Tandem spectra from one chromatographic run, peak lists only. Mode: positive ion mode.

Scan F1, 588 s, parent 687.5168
| m/z | Relative |
| :-: | :-: |
| 685.935 | 0.95 |
| 685.848 | 0.41 |
| 685.067 | 1.00 |
| 684.264 | 0.25 |
| 683.986 | 0.34 |
| 618.682 | 0.24 |
| 604.875 | 0.33 |
| 402.493 | 0.34 |
| 401.483 | 0.96 |

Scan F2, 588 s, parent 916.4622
| m/z | Relative |
| :-: | :-: |
| 914.772 | 0.11 |
| 914.052 | 0.13 |
| 900.003 | 0.10 |
| 790.485 | 0.12 |
| 577.662 | 0.27 |
| 423.465 | 0.10 |
| 378.440 | 0.11 |
| 377.435 | 0.56 |
| 255.317 | 0.12 |
| 201.238 | 0.20 |
| 178.204 | 0.21 |
| 177.202 | 1.00 |
| 129.137 | 0.11 |
| 105.098 | 0.22 |

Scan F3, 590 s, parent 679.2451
| m/z | Relative |
| :-: | :-: |
| 677.656 | 0.04 |
| 676.820 | 0.12 |
| 367.257 | 0.05 |
| 366.254 | 0.26 |
| 365.250 | 1.00 |
| 338.216 | 0.16 |
| 337.210 | 0.54 |
| 327.188 | 0.03 |
| 284.351 | 0.07 |
| 283.350 | 0.12 |
| 276.263 | 0.03 |
| 243.253 | 0.03 |
| 231.271 | 0.03 |
| 141.158 | 0.03 |

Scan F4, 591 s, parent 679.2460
| m/z | Relative |
| :-: | :-: |
| 677.607 | 0.06 |
| 677.532 | 0.02 |
| 677.428 | 0.04 |
| 676.601 | 0.06 |
| 675.482 | 0.03 |
| 367.141 | 0.08 |
| 366.138 | 0.27 |
| 365.134 | 1.00 |
| 338.105 | 0.11 |
| 337.102 | 0.45 |
| 283.260 | 0.12 |
| 267.164 | 0.02 |
| 247.208 | 0.03 |
| 233.171 | 0.02 |

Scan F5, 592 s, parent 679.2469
| m/z | Relative |
| :-: | :-: |
| 677.619 | 0.04 |
| 677.428 | 0.03 |
| 676.607 | 0.06 |
| 495.261 | 0.03 |
| 477.372 | 0.02 |
| 367.137 | 0.05 |
| 366.138 | 0.35 |
| 365.134 | 1.00 |
| 338.107 | 0.10 |
| 337.102 | 0.48 |
| 284.270 | 0.03 |
| 283.263 | 0.06 |
| 226.950 | 0.03 |
| 112.085 | 0.03 |

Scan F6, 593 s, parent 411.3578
| m/z | Relative |
| :-: | :-: |
| 411.360 | 1.00 |
| 377.203 | 0.03 |
| 275.275 | 0.07 |
| 254.202 | 0.04 |
| 178.097 | 0.03 |
| 177.090 | 0.12 |
| 163.149 | 0.03 |
| 159.122 | 0.03 |
| 153.074 | 0.03 |
| 148.085 | 0.03 |
| 145.098 | 0.05 |
| 143.085 | 0.03 |
| 136.086 | 0.03 |
| 105.032 | 0.05 |

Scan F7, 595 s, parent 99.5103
| m/z | Relative |
| :-: | :-: |
| 89.008 | 1.00 |

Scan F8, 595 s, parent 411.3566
| m/z | Relative |
| :-: | :-: |
| 411.359 | 1.00 |
| 409.264 | 0.07 |
| 342.238 | 0.07 |
| 327.872 | 0.07 |
| 307.112 | 0.07 |
| 271.205 | 0.10 |
| 267.937 | 0.07 |
| 256.108 | 0.07 |
| 163.117 | 0.07 |
| 121.063 | 0.07 |
| 117.950 | 0.07 |
| 110.067 | 0.07 |
| 107.085 | 0.08 |
| 93.070 | 0.07 |

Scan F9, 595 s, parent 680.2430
| m/z | Relative |
| :-: | :-: |
| 367.143 | 0.14 |
| 366.136 | 0.21 |
| 365.135 | 1.00 |
| 339.109 | 0.12 |
| 338.105 | 0.32 |
| 337.105 | 0.65 |
| 336.143 | 0.07 |
| 224.036 | 0.07 |
| 218.159 | 0.08 |
| 196.900 | 0.08 |
| 190.119 | 0.08 |
| 179.107 | 0.08 |
| 177.085 | 0.08 |
| 166.088 | 0.08 |

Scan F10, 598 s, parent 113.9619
| m/z | Relative |
| :-: | :-: |
| 113.963 | 1.00 |
| 110.015 | 0.08 |
| 108.961 | 0.09 |
| 106.967 | 0.11 |
| 104.953 | 0.07 |
| 98.961 | 0.05 |
| 97.968 | 0.08 |

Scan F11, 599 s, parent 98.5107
| m/z | Relative |
| :-: | :-: |
| 90.006 | 1.00 |

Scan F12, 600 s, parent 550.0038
| m/z | Relative |
| :-: | :-: |
| 539.503 | 0.32 |
| 538.998 | 0.61 |
| 538.499 | 0.84 |
| 537.508 | 0.17 |
| 529.477 | 0.22 |
| 527.987 | 0.20 |
| 527.493 | 0.32 |
| 526.993 | 1.00 |
| 525.990 | 0.22 |
| 508.989 | 0.22 |
| 337.100 | 0.14 |
| 133.970 | 0.13 |
| 115.958 | 0.14 |
| 113.962 | 0.13 |

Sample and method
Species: Homo sapiens
Acquired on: maXis
Study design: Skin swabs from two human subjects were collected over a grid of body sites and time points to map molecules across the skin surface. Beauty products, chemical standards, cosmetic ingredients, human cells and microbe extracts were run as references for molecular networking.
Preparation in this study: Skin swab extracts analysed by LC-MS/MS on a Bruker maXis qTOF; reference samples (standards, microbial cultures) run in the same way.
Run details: material: skin swab
Data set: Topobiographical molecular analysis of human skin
